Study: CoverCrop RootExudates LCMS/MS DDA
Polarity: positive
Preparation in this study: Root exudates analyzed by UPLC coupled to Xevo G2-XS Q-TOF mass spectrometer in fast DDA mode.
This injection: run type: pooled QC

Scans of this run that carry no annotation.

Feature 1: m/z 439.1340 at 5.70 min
dominant (> 20 %) at m/z 149.0233	189.0553	207.0652.
intermediate (5–20 %) at m/z 150.0278	157.0502	208.0690	247.0981	265.1086	277.0745.

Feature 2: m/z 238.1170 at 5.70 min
dominant (> 20 %) at m/z 105.0738	133.0673	149.0224	150.0258	157.1019	172.1274	195.1053	208.1169	209.1249	222.1232	222.1321	223.1366.
intermediate (5–20 %) at m/z 115.0584	116.0372	129.0718	138.0478	162.0479	170.1020.

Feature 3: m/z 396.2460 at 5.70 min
dominant (> 20 %) at m/z 57.0392	107.0912	112.1097	112.1172	114.0953	191.1545	208.1436	211.0955	240.1700	249.2189	275.1873	281.1577	281.1885	295.2098	361.2847	378.2110	378.2993	379.2841.

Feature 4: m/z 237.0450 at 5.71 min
dominant (> 20 %) at m/z 149.0237.
intermediate (5–20 %) at m/z 121.0309	150.0248	208.1109	223.1336.
minor (≤ 5 %) at m/z 193.0533	196.1147	223.1434.

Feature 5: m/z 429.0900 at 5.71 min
dominant (> 20 %) at m/z 149.0252	193.0495	206.0475	207.0656	237.0766	355.0836.
intermediate (5–20 %) at m/z 114.0912	189.0492	194.0544	207.0780	264.0937	297.0470	394.2520.
minor (≤ 5 %) at m/z 112.1107	238.0798	329.1955	331.0494	412.2271.

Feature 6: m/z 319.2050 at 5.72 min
dominant (> 20 %) at m/z 210.1569	219.1473	237.1633.
intermediate (5–20 %) at m/z 134.0968	163.0561	177.1391	192.1395	210.1465	219.1610	220.1496	220.1582	238.1610	238.1735	274.2153	274.2259	289.2221	302.2318.
minor (≤ 5 %) at m/z 134.1025.

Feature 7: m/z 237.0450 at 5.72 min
dominant (> 20 %) at m/z 149.0215	149.0300.
intermediate (5–20 %) at m/z 92.0663	93.0332	93.0681	111.0553	121.0331	128.0702	150.0282	165.0736	166.0744	177.1321	193.0552	208.1100	208.1200	209.1157	222.1309	223.1380.

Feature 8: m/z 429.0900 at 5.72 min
dominant (> 20 %) at m/z 149.0238	149.0332	193.0504	207.0722	355.0773.
intermediate (5–20 %) at m/z 160.0395	170.1039	199.0432	206.0426	206.0515	207.0639	207.1275	210.1465	237.0738	264.0852	265.1895	285.0863	297.0361.

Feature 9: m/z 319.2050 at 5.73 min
dominant (> 20 %) at m/z 212.0758	219.1490	237.1590	237.1712	274.2151.
intermediate (5–20 %) at m/z 83.0853	120.0842	123.0584	155.0813	190.1230	192.1340	197.1354	206.1391	208.0616	210.1460	212.0841	224.0716	243.1207.

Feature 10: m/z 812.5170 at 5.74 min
dominant (> 20 %) at m/z 133.0806	133.0887	795.4966	796.5011.
intermediate (5–20 %) at m/z 89.0598	143.1079	177.1126	221.1404	231.1611	265.1697	275.1880	407.2755	812.5137.
minor (≤ 5 %) at m/z 113.0976	187.1343	309.1960	319.2108	557.3524.

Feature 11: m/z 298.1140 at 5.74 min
dominant (> 20 %) at m/z 121.0658	133.0664	161.0607.
intermediate (5–20 %) at m/z 93.0734.
minor (≤ 5 %) at m/z 103.0522	134.0684	162.0657	211.1160.

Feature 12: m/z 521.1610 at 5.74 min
dominant (> 20 %) at m/z 375.2613	521.1653.
intermediate (5–20 %) at m/z 359.2510	375.2762	376.2701	393.2725.
minor (≤ 5 %) at m/z 180.1099	223.1530	263.1684	269.1551	304.1978	334.1914	358.2295	394.2729	394.2913	407.1929	459.0963	469.2588.

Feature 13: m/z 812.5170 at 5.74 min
dominant (> 20 %) at m/z 133.0860	177.1136	795.4958.
intermediate (5–20 %) at m/z 89.0658	177.1218	231.1541	275.1855	319.2076	796.4887	796.5178	812.5176.
minor (≤ 5 %) at m/z 113.0975	133.0968	161.1223	231.1619	425.2779	469.2937	620.3883.

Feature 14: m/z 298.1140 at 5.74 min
dominant (> 20 %) at m/z 121.0648	133.0633	161.0576	161.0664.
intermediate (5–20 %) at m/z 91.0512	91.0572	103.0528	114.0949	121.0727	133.0723	162.0622.
minor (≤ 5 %) at m/z 94.0808	105.0714	135.0800	162.0719	165.1359	221.1195	256.1613.

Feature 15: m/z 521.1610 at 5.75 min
dominant (> 20 %) at m/z 521.1652.
intermediate (5–20 %) at m/z 265.1194	375.2612	375.2780	393.2697.
minor (≤ 5 %) at m/z 114.0888	207.0659	227.1104	239.1189	270.1622	274.1312	283.2538	319.1523	358.2388	361.1850	376.2708	391.7422	429.1230.

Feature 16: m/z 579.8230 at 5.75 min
dominant (> 20 %) at m/z 89.0592	133.0864	144.0783	166.0882	177.1120	188.1036	579.8215.
intermediate (5–20 %) at m/z 89.0647	89.0701	210.1174	210.1311.
minor (≤ 5 %) at m/z 178.1199	207.0605	232.1301	348.0665	517.2787.

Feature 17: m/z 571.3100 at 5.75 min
dominant (> 20 %) at m/z 89.0599	89.0649	112.1112	133.0892	144.0747	423.2699	423.2924	442.2810	499.8421	571.3079.
intermediate (5–20 %) at m/z 113.0658	117.0914	144.0865	157.1105	166.0883	307.1361	447.8410	553.3002.

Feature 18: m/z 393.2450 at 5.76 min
dominant (> 20 %) at m/z 112.1112	115.0699	123.0863	125.1002	126.0895	149.0238	163.1119	168.1452	183.0613	207.0669	237.1668	340.2217	352.1687	358.2341	358.2772	375.2631	376.2053	376.2754.

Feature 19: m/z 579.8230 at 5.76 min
dominant (> 20 %) at m/z 89.0607	133.0826	133.0898	144.0768	144.0837	166.0892.
intermediate (5–20 %) at m/z 90.0638	177.1096	177.1181	210.1132	221.1405	232.1254	365.1959	402.2439	419.0825	562.3404	563.1767	569.3300.

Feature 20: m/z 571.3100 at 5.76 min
dominant (> 20 %) at m/z 89.0648	112.1137	133.0852	144.0783	156.1033	179.1477	207.0633	207.0751	220.0786	265.1106	342.2236	423.2571	423.2780	478.2557	487.1877	497.2114	553.1751	554.3375.

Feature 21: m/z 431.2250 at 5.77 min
dominant (> 20 %) at m/z 149.0243	150.0277	207.0660	208.0672	208.0767	431.2199.
intermediate (5–20 %) at m/z 89.0587	96.0853	112.1149	133.0917	149.0323	154.0594	193.1339	209.0703	231.1284	350.1429	364.3333	413.2563.

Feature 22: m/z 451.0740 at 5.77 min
dominant (> 20 %) at m/z 81.0702	112.1099	155.1266	189.0577	223.1500	245.0236	245.0518	256.0718	257.0892	277.2238	323.2337	324.0599	327.1776	337.2556	388.1487	390.2452	393.1320	415.2917.

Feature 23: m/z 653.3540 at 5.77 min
dominant (> 20 %) at m/z 144.1006	211.1268	273.1093	335.2815	339.1796	421.0876	436.6964	439.1465	440.0907	446.2719	477.1902	611.3758	613.1337	636.3091	636.3351	636.4221	637.4452	644.1615.

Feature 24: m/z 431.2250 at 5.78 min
dominant (> 20 %) at m/z 112.1123	149.0236	150.0231	207.0666	208.0620	208.0745	431.2263.
intermediate (5–20 %) at m/z 89.0631	133.0876	150.0317	155.1115	195.0860	234.1621	240.0991	267.1407	349.0950	414.2132	414.3001.

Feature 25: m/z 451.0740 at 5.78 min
dominant (> 20 %) at m/z 151.1257	186.0708	187.1222	204.1079	217.1104	245.0182	245.0310	245.0830	273.0940	293.1856	347.1945	353.0809	374.2068	393.1549	394.1425	433.3154	434.2658	434.2969.

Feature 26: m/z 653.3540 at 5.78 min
dominant (> 20 %) at m/z 158.1172	238.2261	321.1908	325.1635	363.1662	380.1277	419.0672	439.1604	461.2059	472.2421	513.2974	554.2646	594.3394	606.7928	626.9554	635.4396	636.3245	645.8933.

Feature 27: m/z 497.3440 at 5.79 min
dominant (> 20 %) at m/z 114.0937	149.0237	207.0690	210.1459	210.1564	215.1297	227.1796	229.0511	266.2133	268.2103	268.7155	276.7312	295.7568	296.2415	375.0391	439.3636.
intermediate (5–20 %) at m/z 208.0751	220.1982.

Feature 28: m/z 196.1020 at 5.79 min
dominant (> 20 %) at m/z 82.0279	114.0566.
intermediate (5–20 %) at m/z 55.0178	82.0318	87.0582	169.0827.
minor (≤ 5 %) at m/z 83.0837	87.0453	98.0600	115.0639	141.0740	153.0794	167.0815	181.0797	181.0921.

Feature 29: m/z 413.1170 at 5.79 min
dominant (> 20 %) at m/z 149.0229	149.0299	207.0660.
intermediate (5–20 %) at m/z 112.1123	150.0300	208.0731.
minor (≤ 5 %) at m/z 121.0353.

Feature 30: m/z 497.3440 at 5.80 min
dominant (> 20 %) at m/z 100.1134	111.0493	112.1123	114.0913	114.0988	207.0649	210.1457	215.1260	215.1349	227.1756	228.1598	229.0423	259.1578	268.2170	325.2497	331.0812	341.2529	382.3506.

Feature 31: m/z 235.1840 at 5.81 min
dominant (> 20 %) at m/z 136.1103	136.1173	153.1391.
intermediate (5–20 %) at m/z 69.0618	71.0598	91.0578	107.0864	108.0511	119.0882	121.0747	133.1002	137.1237	153.1490	154.1415	154.1505	220.1300	221.1155	221.1277.

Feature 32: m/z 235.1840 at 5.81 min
dominant (> 20 %) at m/z 71.0640	136.1110	153.1393	153.1478.
intermediate (5–20 %) at m/z 91.0530	119.0543	119.0846	130.0476	137.1134	137.1216	137.1264	140.1124	145.1034	147.1146	154.1420	175.9263	176.0799	221.1190.

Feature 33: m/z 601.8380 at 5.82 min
dominant (> 20 %) at m/z 89.0604	133.0875	144.0766	144.0869	166.0895	177.1178	188.1039	210.1142.
intermediate (5–20 %) at m/z 134.0919	134.0981	166.1001	170.8333	177.1099	221.1397	221.1493	262.1245	265.1705	466.2055.

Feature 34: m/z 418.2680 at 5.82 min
dominant (> 20 %) at m/z 318.2091	336.2179	337.2248.
intermediate (5–20 %) at m/z 213.0718	319.2166.
minor (≤ 5 %) at m/z 149.0219	207.0662	213.0812.

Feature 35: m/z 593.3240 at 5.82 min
dominant (> 20 %) at m/z 89.0620	133.0845	133.0926	144.0780	166.0870	188.1049	419.2134	593.3243.
intermediate (5–20 %) at m/z 114.0805	143.0658	223.0690	253.1333	386.7163	412.2451	424.1876	433.0592	514.2188	575.2414.

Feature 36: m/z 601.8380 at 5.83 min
dominant (> 20 %) at m/z 89.0609	133.0870	144.0786	166.0892	166.1013	177.1182	188.1024	210.1212	601.8324.
intermediate (5–20 %) at m/z 177.1100	210.1114	210.1557	221.1355	221.1451	232.1240	442.2527	475.2192	493.8997.

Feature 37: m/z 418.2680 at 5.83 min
dominant (> 20 %) at m/z 318.2064	336.2179.
intermediate (5–20 %) at m/z 213.0726	337.2225.
minor (≤ 5 %) at m/z 112.1118	149.0217	155.0343	173.0803	207.0636	318.2204	319.2112.

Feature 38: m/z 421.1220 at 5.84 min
dominant (> 20 %) at m/z 149.0229	189.0546	207.0665	247.0979	277.0702.
intermediate (5–20 %) at m/z 157.0472	189.0626	208.0726	352.7442	403.1790.
minor (≤ 5 %) at m/z 112.1096	150.0248	175.0468	190.0561	248.1046	321.1566	335.1162	341.1874.

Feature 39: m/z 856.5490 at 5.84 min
dominant (> 20 %) at m/z 113.1034	133.0824	153.0643	177.1203	275.1902	407.2599	479.1826	697.2178	806.8143	820.7905	839.5131	839.5425	840.5396	856.5587.
intermediate (5–20 %) at m/z 537.2293	601.3617	831.4051	841.5421.

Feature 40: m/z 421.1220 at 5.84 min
dominant (> 20 %) at m/z 149.0240	149.0339	189.0562	207.0657	247.0960	277.0713.
intermediate (5–20 %) at m/z 112.1200	133.0283	150.0240	157.0507	208.0674	247.1065	335.1189.
minor (≤ 5 %) at m/z 112.1129	215.0979	265.1029	305.1301	381.2153.

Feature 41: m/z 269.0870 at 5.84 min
dominant (> 20 %) at m/z 213.0918	214.0994.
intermediate (5–20 %) at m/z 121.0287	149.0257	199.0852	209.1073	215.0976	215.1092	227.1055.
minor (≤ 5 %) at m/z 65.0432	137.0580	227.1181	241.1241.

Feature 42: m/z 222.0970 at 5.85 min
dominant (> 20 %) at m/z 105.0689	110.0192	111.0057	117.0596	151.0412	151.0839	172.1215	178.0522	179.0832	179.0907	180.0937	193.0999	204.0995	205.0796	206.0995	207.1063	207.1175	208.1202.

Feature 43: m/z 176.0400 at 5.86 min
dominant (> 20 %) at m/z 105.0569	117.0577	121.0658	132.0458	133.0529.
intermediate (5–20 %) at m/z 91.0522	91.0588	104.0481	104.0545	107.0533	116.0544	122.0822	133.0641	133.0737	134.0758	135.0439	147.0692	151.0516.

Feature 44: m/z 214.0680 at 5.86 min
dominant (> 20 %) at m/z 199.0759	200.0839.
intermediate (5–20 %) at m/z 143.0847	171.0840	184.0522	185.0616	185.1005	200.1003.
minor (≤ 5 %) at m/z 128.0627	156.0869	172.1020	185.0897	214.0684.

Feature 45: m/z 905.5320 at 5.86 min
dominant (> 20 %) at m/z 905.5292.
minor (≤ 5 %) at m/z 407.2099	626.3624	780.9614	811.3492	825.3232	888.4348.

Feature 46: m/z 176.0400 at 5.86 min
dominant (> 20 %) at m/z 77.0397	105.0594	117.0554	121.0644	132.0442	133.0535.
intermediate (5–20 %) at m/z 78.0455	91.0527	104.0506	116.0474	117.0622	118.0420	118.0589	118.0685	118.0752	122.0703	133.0656	147.0694.

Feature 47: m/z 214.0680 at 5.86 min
dominant (> 20 %) at m/z 185.0616	199.0761	200.0819.
intermediate (5–20 %) at m/z 128.0595	128.0668	129.0679	143.0825	156.0824	158.1057	171.0785	184.0507	185.0960	185.1207	200.0948.
minor (≤ 5 %) at m/z 90.9107	93.9938	111.0502	132.0513.

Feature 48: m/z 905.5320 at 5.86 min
dominant (> 20 %) at m/z 905.5310.
minor (≤ 5 %) at m/z 154.1221	389.1185	531.2676	554.8693	562.9062	565.2349	607.2149	709.2617	712.1987	727.3015	746.6977	813.7642	846.4083	875.9304.

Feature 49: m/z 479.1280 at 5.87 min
dominant (> 20 %) at m/z 265.1073.
intermediate (5–20 %) at m/z 207.0657	266.1100	375.1066.
minor (≤ 5 %) at m/z 149.0249	215.0545.

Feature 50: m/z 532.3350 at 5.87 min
dominant (> 20 %) at m/z 101.0630	113.0696	126.0526	127.0831	137.0994	142.1201	227.1807	229.0384	286.2182	300.1460	433.2628	435.3507	450.1848	450.2197	454.1597	475.2589	489.7015	511.2795.

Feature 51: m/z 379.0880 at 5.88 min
dominant (> 20 %) at m/z 112.0805	121.0306	148.1219	149.0269	160.0924	161.0349	168.1461	170.1173	173.0536	204.9906	207.0683	252.1089	252.1994	261.1316	270.2057	318.2227	319.1723	370.7493.

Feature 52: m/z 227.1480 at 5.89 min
dominant (> 20 %) at m/z 91.0544	93.0732	105.0702	115.0561	117.0700	119.0849	128.0627	129.0685	143.0836	144.0928	145.1047	157.0950	171.1148	183.1262	185.1195	185.1310	198.1310	199.1342.

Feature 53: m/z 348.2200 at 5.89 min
dominant (> 20 %) at m/z 220.1713	248.1654	266.1747	302.2453	302.2581	303.2567	330.2506.
intermediate (5–20 %) at m/z 147.1165	162.1258	164.1095	191.1567	202.1661	203.1689	221.1765	241.1118	267.1630	320.2625	330.2336.

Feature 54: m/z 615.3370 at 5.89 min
dominant (> 20 %) at m/z 89.0643	133.0880	144.0779	166.0898	177.1118	367.3484	451.2711	539.5911	597.2750	615.3317.
intermediate (5–20 %) at m/z 107.0695	188.1032	215.1327	229.0533	453.1237	574.0519	580.4333	585.2823.

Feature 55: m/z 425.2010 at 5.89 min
dominant (> 20 %) at m/z 112.1126	142.1214	163.1550	165.1108	174.1454	204.9867	229.0495	229.1426	256.1503	283.1785	326.1141	343.1269	407.1776.
intermediate (5–20 %) at m/z 114.0972	145.1037	159.1171	280.1584	367.1753.

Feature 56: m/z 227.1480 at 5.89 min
dominant (> 20 %) at m/z 105.0733	115.0570	129.0741	131.0860	133.1029	142.0768	143.0874	147.1180	155.0866	157.0994	159.1211	169.1129	170.1033	171.1050	171.1175	184.1135	185.1236	185.1397.

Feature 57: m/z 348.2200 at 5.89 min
dominant (> 20 %) at m/z 220.1655	220.1779	266.1808	302.2469	330.2455.
intermediate (5–20 %) at m/z 119.0882	162.1291	183.1062	221.1728	221.1878	242.1918	248.1654	249.1607	272.1991	286.2509	303.2590	320.2645	331.2544.

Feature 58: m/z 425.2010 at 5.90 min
dominant (> 20 %) at m/z 100.1138	112.1130	125.1009	142.1237	149.0665	171.0060	211.1800	211.1967	229.0447	229.0640	240.2075	249.1644	315.1929	324.2273	325.1498	343.1875	377.2589	425.2032.

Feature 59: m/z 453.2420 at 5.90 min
dominant (> 20 %) at m/z 89.0571	99.0419	100.1143	112.1098	114.0926	133.0851	149.0266	153.0936	161.0705	211.1516	241.2025	284.2545	305.1603	349.1776	393.2096	436.3059	437.2307	453.2378.

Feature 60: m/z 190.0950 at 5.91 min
dominant (> 20 %) at m/z 59.9939	78.0019	91.0542	117.0346	128.0710	134.0746	143.0898	163.0584.
intermediate (5–20 %) at m/z 92.0187	94.0423	105.0703	107.0526	117.0719	121.0625	129.0728	134.0608	134.0956	148.0342.

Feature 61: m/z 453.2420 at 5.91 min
dominant (> 20 %) at m/z 112.1133	133.0897	261.1301	265.2328	349.1852	350.1782	372.2049	393.2081	436.2701	437.2329	447.2628	453.2454.
intermediate (5–20 %) at m/z 112.0948	196.1379	207.0724	296.1433	408.2302	436.3039.

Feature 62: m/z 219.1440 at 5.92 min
dominant (> 20 %) at m/z 133.1003	133.1069	161.1341	203.1441.
intermediate (5–20 %) at m/z 93.0670	105.0679	105.0743	117.0696	119.0818	119.0891	121.1000	121.1065	134.1051	135.1203	145.1043	188.1285	204.1473	204.1555.

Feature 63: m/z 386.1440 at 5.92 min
dominant (> 20 %) at m/z 149.0242	155.0333	213.0751	260.1092	286.0883	304.0966.
intermediate (5–20 %) at m/z 100.1106	149.0979	207.0656	257.1951	261.1138	284.2599	287.0762	287.0931	305.0901	305.1106	345.1699.
minor (≤ 5 %) at m/z 121.1034.

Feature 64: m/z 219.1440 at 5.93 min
dominant (> 20 %) at m/z 119.0855	161.1332	203.1428.
intermediate (5–20 %) at m/z 91.0562	105.0737	121.1006	121.1097	132.0783	133.0990	133.1074	135.1198	143.0888	145.1024	147.1163	187.1114	188.1209	204.1484	204.1568.

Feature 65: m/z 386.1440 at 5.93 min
dominant (> 20 %) at m/z 149.0219	149.0295	155.0285	207.0655	213.0801	243.1755	255.2006	260.1057	286.0887	287.0878	304.1000	304.1118	305.1026.
intermediate (5–20 %) at m/z 119.0823	155.0361	219.9614	261.1133	277.1188.

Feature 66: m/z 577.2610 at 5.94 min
dominant (> 20 %) at m/z 149.0269	207.0612	207.0700	229.0565	265.1064	266.1972	283.1668	291.1780	363.0608	363.0734	363.1010	403.1110	419.0579	465.1088	504.3936	537.1591	541.2550	559.1528.

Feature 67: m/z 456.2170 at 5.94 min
dominant (> 20 %) at m/z 438.3371.
intermediate (5–20 %) at m/z 149.0196	149.0273	189.0665	207.0620	241.1330	265.1204	293.0750	374.1401	439.3372.
minor (≤ 5 %) at m/z 112.1155	150.0988	196.1392	358.2477	369.0466	373.2983	420.3451	441.0931.

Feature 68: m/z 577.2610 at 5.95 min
dominant (> 20 %) at m/z 112.1097	157.0541	180.0516	186.1275	207.0593	207.0750	265.1107	321.1166	353.1958	363.0648	363.0828	381.1745	403.1111	421.1020	461.1452	506.2289	559.3253	560.2112.

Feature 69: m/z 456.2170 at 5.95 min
dominant (> 20 %) at m/z 207.0684	438.3351	439.3518.
intermediate (5–20 %) at m/z 149.0248	188.1592	237.0831	268.2272	283.1819	420.3311	439.3311.
minor (≤ 5 %) at m/z 106.0772	158.1186	219.1678	257.1230	276.1546	300.2082	374.1348	439.3015.

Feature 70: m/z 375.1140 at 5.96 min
dominant (> 20 %) at m/z 93.0769	100.1077	114.0938	149.0255	159.1136	175.1088	193.0443	227.1530	255.0878	277.1500	284.1705	294.1588	294.1853	317.0916	326.0333	333.2350	340.2354	358.2502.

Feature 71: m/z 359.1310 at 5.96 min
dominant (> 20 %) at m/z 186.0551.
intermediate (5–20 %) at m/z 84.0435	100.1167	103.0570	114.0942	163.1130	166.1212	166.1277	171.1155	214.0519	242.1624	300.1382	305.1715	319.1473	322.2582	324.1972	343.1630	359.1299.

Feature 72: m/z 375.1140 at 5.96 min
dominant (> 20 %) at m/z 72.0810	86.0808	91.0541	107.0544	114.0885	129.0682	149.0219	173.0986	187.1293	197.0421	201.0549	241.1754	255.0867	264.1383	266.2154	318.1777	357.1149	357.1817.

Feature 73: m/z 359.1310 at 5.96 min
dominant (> 20 %) at m/z 166.1205	186.0582.
intermediate (5–20 %) at m/z 84.0482	109.0993	121.0633	166.1316	174.0914	177.0950	195.1129	201.1387	202.1410	211.1549	227.0599	241.1506	247.1801	258.1017	277.0567	319.1612.

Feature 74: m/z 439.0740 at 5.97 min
dominant (> 20 %) at m/z 149.0234	193.0510	247.0595	254.2127	291.0800	291.0919	395.2769.
intermediate (5–20 %) at m/z 112.1109	112.1208	161.1411	251.0869	251.0997	252.0957	268.2296	292.0879	327.0945	395.2617	396.2736.
